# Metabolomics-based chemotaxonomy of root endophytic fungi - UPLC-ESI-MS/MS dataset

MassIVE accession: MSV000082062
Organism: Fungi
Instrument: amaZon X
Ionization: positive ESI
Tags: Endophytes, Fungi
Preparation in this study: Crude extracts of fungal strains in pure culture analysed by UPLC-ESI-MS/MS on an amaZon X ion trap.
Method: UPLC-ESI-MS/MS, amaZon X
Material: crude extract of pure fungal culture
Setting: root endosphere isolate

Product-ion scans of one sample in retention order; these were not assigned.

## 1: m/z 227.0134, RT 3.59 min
114.119 = 5% / 151.008 = 4% / 181.057 = 5% / 183.019 = 100% / 197.945 = 4% / 207.014 = 13% / 208.032 = 44% / 209.036 = 20%

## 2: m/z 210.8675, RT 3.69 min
105.058 = 11% / 107.122 = 26% / 115.105 = 12% / 121.017 = 10% / 123.000 = 11% / 133.089 = 13% / 140.961 = 12% / 159.024 = 31% / 163.051 = 17% / 165.074 = 22% / 175.017 = 26% / 191.031 = 45% / 191.921 = 100% / 193.004 = 92%

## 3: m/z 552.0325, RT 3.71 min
341.977 = 37% / 385.978 = 53% / 387.966 = 68% / 404.972 = 27% / 405.255 = 21% / 506.272 = 100% / 506.910 = 24% / 507.241 = 58% / 517.165 = 22% / 532.203 = 31% / 532.966 = 48% / 534.030 = 46% / 534.853 = 40% / 535.154 = 37%

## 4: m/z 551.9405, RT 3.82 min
341.981 = 12% / 490.085 = 13% / 491.108 = 11% / 492.115 = 33% / 502.000 = 11% / 506.141 = 36% / 507.124 = 11% / 507.898 = 15% / 517.012 = 19% / 532.105 = 62% / 533.051 = 100% / 534.040 = 73% / 535.021 = 44% / 536.103 = 12%

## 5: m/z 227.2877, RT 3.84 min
151.070 = 8% / 164.963 = 6% / 179.056 = 10% / 183.053 = 100% / 189.045 = 6% / 195.029 = 5% / 207.054 = 38% / 207.970 = 14% / 209.063 = 40%

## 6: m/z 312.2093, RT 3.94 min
117.096 = 6% / 145.075 = 71% / 146.077 = 7% / 175.037 = 6% / 177.026 = 100% / 178.009 = 11% / 188.013 = 67% / 189.045 = 7%

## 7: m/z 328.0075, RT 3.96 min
133.027 = 5% / 136.087 = 8% / 145.029 = 7% / 160.993 = 16% / 173.968 = 4% / 193.019 = 100% / 194.003 = 12% / 283.048 = 4% / 297.023 = 8% / 298.091 = 9%

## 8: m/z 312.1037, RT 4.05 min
117.080 = 4% / 145.044 = 63% / 175.031 = 4% / 177.028 = 100% / 177.988 = 6% / 188.028 = 57% / 292.007 = 6% / 293.042 = 6% / 294.036 = 8%

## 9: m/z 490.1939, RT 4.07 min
258.914 = 8% / 279.955 = 4% / 296.992 = 5% / 300.969 = 8% / 327.043 = 7% / 385.950 = 16% / 416.041 = 7% / 436.993 = 4% / 460.065 = 11% / 461.091 = 5% / 471.143 = 9% / 472.077 = 100% / 473.080 = 34% / 474.109 = 15%

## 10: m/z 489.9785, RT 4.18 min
312.138 = 7% / 327.059 = 11% / 338.121 = 12% / 426.168 = 10% / 429.069 = 23% / 430.098 = 8% / 444.092 = 10% / 445.074 = 7% / 446.092 = 9% / 470.092 = 28% / 471.043 = 26% / 472.064 = 100% / 473.118 = 45% / 474.007 = 8%

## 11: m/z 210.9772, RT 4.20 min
107.134 = 12% / 115.068 = 9% / 123.004 = 12% / 133.023 = 7% / 140.963 = 15% / 147.092 = 9% / 149.013 = 13% / 159.052 = 32% / 167.059 = 11% / 168.967 = 7% / 175.008 = 38% / 182.962 = 8% / 191.059 = 42% / 193.047 = 100%

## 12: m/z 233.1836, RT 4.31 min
111.123 = 18% / 131.088 = 20% / 139.016 = 19% / 157.054 = 100% / 160.996 = 22% / 173.104 = 28% / 175.085 = 38% / 186.066 = 29% / 190.935 = 30% / 200.835 = 18% / 204.063 = 22% / 213.061 = 87% / 214.054 = 18% / 215.042 = 33%

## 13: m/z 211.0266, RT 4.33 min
107.107 = 10% / 115.051 = 15% / 123.082 = 12% / 133.029 = 10% / 137.014 = 11% / 140.990 = 47% / 149.056 = 20% / 158.988 = 58% / 167.048 = 12% / 175.005 = 14% / 182.992 = 16% / 191.047 = 31% / 191.975 = 10% / 193.030 = 100%

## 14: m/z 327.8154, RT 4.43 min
136.090 = 19% / 145.058 = 7% / 160.961 = 10% / 188.056 = 7% / 192.997 = 100% / 194.006 = 8% / 298.050 = 12% / 311.022 = 6%

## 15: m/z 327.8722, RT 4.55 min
136.100 = 42% / 161.024 = 21% / 177.037 = 26% / 193.007 = 100% / 265.965 = 15% / 267.045 = 28% / 269.105 = 15% / 283.078 = 17% / 292.053 = 23% / 298.096 = 29% / 308.117 = 41% / 309.019 = 25% / 310.061 = 43% / 311.024 = 32%

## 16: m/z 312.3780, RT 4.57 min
145.021 = 15% / 177.008 = 100% / 178.032 = 15% / 283.093 = 5% / 293.091 = 5% / 294.021 = 6%

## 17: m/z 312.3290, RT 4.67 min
144.993 = 29% / 177.024 = 100% / 179.016 = 10% / 207.043 = 10% / 251.101 = 10% / 264.963 = 9% / 266.074 = 10% / 266.982 = 21% / 275.090 = 21% / 282.967 = 13% / 284.077 = 18% / 293.047 = 71% / 294.101 = 25% / 295.029 = 21%

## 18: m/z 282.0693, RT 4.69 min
145.065 = 7% / 147.005 = 100% / 148.061 = 5% / 187.984 = 6% / 216.060 = 4% / 219.014 = 5% / 235.131 = 4% / 262.002 = 11% / 263.022 = 23% / 263.958 = 5% / 265.070 = 4%

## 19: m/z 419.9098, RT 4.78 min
167.108 = 7% / 183.070 = 6% / 184.064 = 6% / 216.991 = 11% / 240.016 = 6% / 249.052 = 76% / 250.085 = 11% / 371.117 = 23% / 372.103 = 8% / 387.093 = 17% / 400.097 = 18% / 401.140 = 100% / 402.126 = 68% / 403.128 = 13%

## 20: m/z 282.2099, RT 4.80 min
147.017 = 58% / 148.019 = 10% / 182.063 = 46% / 196.962 = 11% / 220.972 = 15% / 234.070 = 14% / 238.060 = 12% / 245.065 = 24% / 254.145 = 12% / 262.044 = 59% / 263.050 = 100% / 264.044 = 67% / 265.152 = 23% / 279.967 = 16%

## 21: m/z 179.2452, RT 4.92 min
133.039 = 11% / 134.022 = 8% / 135.084 = 6% / 158.908 = 100% / 160.018 = 24% / 161.062 = 34%

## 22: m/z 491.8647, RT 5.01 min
293.968 = 15% / 311.108 = 7% / 311.959 = 85% / 312.947 = 21% / 313.967 = 15% / 327.044 = 19% / 446.108 = 8% / 454.038 = 8% / 458.131 = 7% / 472.173 = 41% / 473.149 = 27% / 474.086 = 100% / 475.095 = 39% / 476.088 = 11%

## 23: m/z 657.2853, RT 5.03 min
486.142 = 8% / 487.139 = 6% / 504.079 = 6% / 621.144 = 15% / 622.168 = 8% / 639.154 = 100% / 640.140 = 33%

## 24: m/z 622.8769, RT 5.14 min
336.056 = 26% / 392.192 = 25% / 486.126 = 84% / 487.074 = 25% / 497.073 = 26% / 498.165 = 25% / 563.056 = 20% / 576.919 = 17% / 577.997 = 22% / 585.127 = 27% / 603.083 = 90% / 604.088 = 100% / 605.080 = 74% / 606.083 = 69%

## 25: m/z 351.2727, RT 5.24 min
160.051 = 100% / 169.976 = 13% / 227.877 = 16% / 289.025 = 17% / 304.097 = 22% / 304.922 = 35% / 308.053 = 12% / 314.121 = 22% / 323.034 = 24% / 324.898 = 21% / 331.054 = 24% / 332.109 = 55% / 333.089 = 46% / 334.095 = 62%

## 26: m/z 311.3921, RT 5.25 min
120.040 = 20% / 136.083 = 15% / 146.023 = 31% / 162.064 = 14% / 176.998 = 100% / 226.059 = 30% / 252.032 = 21% / 254.076 = 11% / 255.072 = 19% / 265.063 = 9% / 267.032 = 20% / 279.984 = 55% / 291.991 = 28% / 293.071 = 18%

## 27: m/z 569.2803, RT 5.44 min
296.075 = 68% / 392.093 = 23% / 393.180 = 15% / 438.106 = 15% / 504.105 = 13% / 505.073 = 25% / 506.069 = 100% / 507.137 = 56% / 508.156 = 17% / 534.072 = 28% / 550.148 = 83% / 551.145 = 69% / 552.061 = 51% / 553.070 = 27%

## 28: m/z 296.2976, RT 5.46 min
178.992 = 10% / 182.041 = 100% / 217.031 = 11% / 234.976 = 8% / 236.111 = 8% / 248.988 = 18% / 250.103 = 19% / 252.956 = 10% / 259.009 = 7% / 276.134 = 11% / 276.992 = 55% / 278.125 = 20% / 279.080 = 12% / 286.022 = 7%

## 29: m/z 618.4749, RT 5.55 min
297.102 = 6% / 298.051 = 10% / 357.120 = 23% / 358.107 = 9% / 453.125 = 4% / 481.145 = 100% / 482.164 = 24% / 488.127 = 51% / 489.100 = 17% / 599.152 = 7% / 600.057 = 11% / 601.068 = 6% / 602.034 = 5%

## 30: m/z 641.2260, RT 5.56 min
488.119 = 35% / 489.118 = 18% / 504.081 = 4% / 622.171 = 7% / 623.169 = 100% / 624.120 = 29%

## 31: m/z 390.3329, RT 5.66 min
130.027 = 6% / 191.035 = 8% / 193.044 = 31% / 198.097 = 12% / 322.071 = 100% / 323.071 = 21% / 324.070 = 7% / 334.065 = 9%

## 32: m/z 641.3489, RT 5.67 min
486.139 = 8% / 487.148 = 5% / 488.144 = 22% / 489.155 = 7% / 623.175 = 100% / 624.131 = 37%

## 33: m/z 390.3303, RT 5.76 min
178.987 = 7% / 192.998 = 24% / 194.090 = 6% / 198.089 = 9% / 199.115 = 6% / 212.050 = 9% / 305.093 = 6% / 322.116 = 100% / 323.133 = 22% / 334.075 = 10% / 371.169 = 22% / 372.064 = 27% / 373.048 = 12% / 374.090 = 7%

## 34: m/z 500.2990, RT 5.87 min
192.977 = 11% / 321.061 = 15% / 322.083 = 100% / 323.073 = 42% / 324.058 = 17% / 333.097 = 10% / 334.064 = 8% / 336.060 = 10% / 439.076 = 30% / 457.134 = 8% / 481.106 = 61% / 482.107 = 52% / 483.089 = 51% / 484.122 = 77%

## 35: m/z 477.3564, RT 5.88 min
264.067 = 11% / 276.092 = 13% / 400.102 = 26% / 401.080 = 10% / 417.164 = 34% / 418.148 = 7% / 424.087 = 10% / 441.156 = 10% / 442.070 = 100% / 443.114 = 26% / 458.117 = 10% / 459.143 = 25% / 460.080 = 26% / 461.085 = 7%

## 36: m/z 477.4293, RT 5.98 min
264.082 = 11% / 276.072 = 7% / 400.092 = 30% / 401.086 = 6% / 417.139 = 23% / 418.113 = 7% / 424.110 = 16% / 425.100 = 6% / 441.160 = 9% / 442.117 = 100% / 443.098 = 28% / 459.062 = 12% / 460.131 = 25% / 461.137 = 6%

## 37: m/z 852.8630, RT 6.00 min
398.339 = 25% / 399.351 = 7% / 706.432 = 100% / 707.417 = 47% / 708.427 = 11%

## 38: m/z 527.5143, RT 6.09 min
182.129 = 12% / 219.112 = 37% / 220.123 = 11% / 247.131 = 80% / 248.112 = 14% / 263.114 = 21% / 265.083 = 69% / 281.104 = 100% / 282.063 = 22% / 301.172 = 22% / 346.167 = 66% / 410.169 = 26% / 411.140 = 13% / 509.279 = 12%

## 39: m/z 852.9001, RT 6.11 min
398.332 = 28% / 399.345 = 4% / 706.418 = 100% / 707.410 = 47% / 708.436 = 10%

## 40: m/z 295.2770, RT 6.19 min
120.064 = 30% / 132.117 = 8% / 146.020 = 37% / 177.029 = 100% / 178.032 = 9% / 182.081 = 13% / 210.020 = 9% / 236.015 = 16% / 239.097 = 18% / 251.033 = 7% / 264.026 = 20%

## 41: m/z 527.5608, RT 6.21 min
265.112 = 36% / 281.089 = 100% / 307.916 = 39% / 309.956 = 30% / 311.081 = 17% / 334.173 = 19% / 346.148 = 62% / 496.102 = 26% / 499.039 = 97% / 500.039 = 25% / 501.037 = 79% / 509.147 = 30% / 510.145 = 17% / 511.131 = 29%

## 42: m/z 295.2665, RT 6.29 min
120.082 = 23% / 132.034 = 4% / 145.996 = 34% / 177.041 = 100% / 178.048 = 9% / 182.086 = 7% / 208.056 = 6% / 210.060 = 8% / 236.028 = 20% / 238.008 = 7% / 239.059 = 21% / 251.047 = 4% / 263.998 = 21%

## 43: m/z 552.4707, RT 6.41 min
319.090 = 11% / 337.079 = 12% / 355.128 = 28% / 356.096 = 7% / 374.073 = 6% / 376.080 = 7% / 466.178 = 15% / 467.153 = 7% / 484.138 = 100% / 485.121 = 28% / 533.184 = 7% / 534.180 = 100% / 535.157 = 41% / 536.076 = 14%

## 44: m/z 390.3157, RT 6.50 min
193.032 = 40% / 194.028 = 4% / 320.146 = 4% / 322.097 = 100% / 323.081 = 20% / 334.084 = 13%

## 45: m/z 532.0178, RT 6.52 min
179.080 = 5% / 313.127 = 8% / 339.061 = 100% / 340.024 = 19% / 341.044 = 56% / 355.034 = 7%

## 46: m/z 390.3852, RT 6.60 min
193.030 = 43% / 322.087 = 100% / 323.108 = 26% / 334.084 = 22% / 335.030 = 4%

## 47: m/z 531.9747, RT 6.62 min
313.063 = 9% / 339.060 = 100% / 340.082 = 19% / 341.041 = 60% / 355.011 = 7% / 390.113 = 39% / 391.161 = 13% / 448.226 = 9% / 494.157 = 26% / 495.155 = 12% / 512.193 = 31% / 513.122 = 14% / 514.158 = 17% / 515.149 = 14%

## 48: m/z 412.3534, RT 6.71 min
348.045 = 6% / 376.105 = 23% / 377.104 = 5% / 394.080 = 100% / 395.083 = 25%

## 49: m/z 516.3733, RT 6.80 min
322.119 = 4% / 390.192 = 91% / 391.177 = 21% / 402.148 = 100% / 403.151 = 33% / 404.187 = 6% / 448.110 = 32% / 449.138 = 9% / 464.332 = 4%

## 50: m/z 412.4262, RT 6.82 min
234.045 = 7% / 235.085 = 12% / 246.074 = 8% / 247.046 = 4% / 348.119 = 5% / 368.096 = 5% / 369.083 = 5% / 376.090 = 28% / 377.119 = 5% / 393.069 = 9% / 394.090 = 100% / 395.103 = 35%

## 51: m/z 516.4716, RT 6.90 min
322.060 = 7% / 390.160 = 100% / 391.152 = 27% / 402.174 = 78% / 403.157 = 22% / 448.113 = 33% / 449.125 = 15% / 450.173 = 6%

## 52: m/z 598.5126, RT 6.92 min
382.113 = 13% / 432.234 = 4% / 450.195 = 6% / 468.194 = 14% / 494.199 = 5% / 511.167 = 5% / 512.199 = 100% / 513.215 = 33% / 522.176 = 13% / 523.189 = 4% / 580.254 = 77% / 581.243 = 27% / 582.227 = 10%

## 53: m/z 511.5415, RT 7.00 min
166.099 = 11% / 219.131 = 28% / 247.090 = 47% / 248.094 = 12% / 265.114 = 100% / 266.105 = 10% / 274.147 = 5% / 301.116 = 36% / 345.810 = 6% / 346.139 = 85% / 347.078 = 13% / 483.145 = 4% / 492.974 = 6%

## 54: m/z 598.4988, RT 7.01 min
305.176 = 18% / 390.154 = 16% / 404.130 = 22% / 416.111 = 70% / 417.111 = 29% / 512.198 = 87% / 513.208 = 28% / 522.178 = 16% / 566.037 = 26% / 567.137 = 18% / 579.165 = 32% / 580.217 = 100% / 581.247 = 47% / 582.133 = 55%

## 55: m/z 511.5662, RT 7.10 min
219.104 = 27% / 247.089 = 42% / 248.146 = 13% / 265.105 = 100% / 266.100 = 13% / 301.116 = 25% / 335.146 = 13% / 346.163 = 41% / 347.148 = 16% / 390.152 = 74% / 391.160 = 25% / 444.179 = 12% / 483.198 = 16% / 493.071 = 14%

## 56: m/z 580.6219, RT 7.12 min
390.170 = 13% / 401.133 = 76% / 402.130 = 29% / 410.156 = 48% / 413.107 = 31% / 478.320 = 24% / 494.238 = 100% / 495.189 = 31% / 496.209 = 84% / 497.198 = 46% / 562.198 = 21% / 563.223 = 15% / 564.146 = 22% / 565.138 = 20%

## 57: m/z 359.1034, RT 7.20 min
162.043 = 5% / 167.048 = 8% / 174.068 = 8% / 179.018 = 33% / 180.045 = 14% / 192.052 = 90% / 193.068 = 11% / 313.064 = 5% / 315.063 = 19% / 316.037 = 5% / 339.113 = 5% / 340.138 = 23% / 341.061 = 100% / 342.143 = 8%

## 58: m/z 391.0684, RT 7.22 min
179.052 = 20% / 193.050 = 8% / 207.081 = 5% / 277.107 = 100% / 278.079 = 14% / 322.093 = 15% / 331.109 = 16% / 333.084 = 4% / 349.128 = 5% / 372.070 = 4% / 373.129 = 84% / 374.110 = 13%

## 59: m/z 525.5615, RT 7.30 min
219.136 = 11% / 233.150 = 34% / 234.175 = 9% / 247.115 = 17% / 261.130 = 58% / 265.121 = 76% / 266.089 = 11% / 279.138 = 39% / 315.156 = 25% / 316.167 = 9% / 360.168 = 100% / 361.186 = 16% / 390.120 = 21% / 507.197 = 9%

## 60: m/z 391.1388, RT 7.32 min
179.030 = 14% / 193.044 = 11% / 259.082 = 4% / 277.095 = 100% / 278.049 = 13% / 322.093 = 26% / 323.072 = 6% / 331.117 = 19% / 334.101 = 6% / 349.087 = 5% / 350.160 = 4% / 358.118 = 13% / 373.081 = 70% / 374.114 = 12%
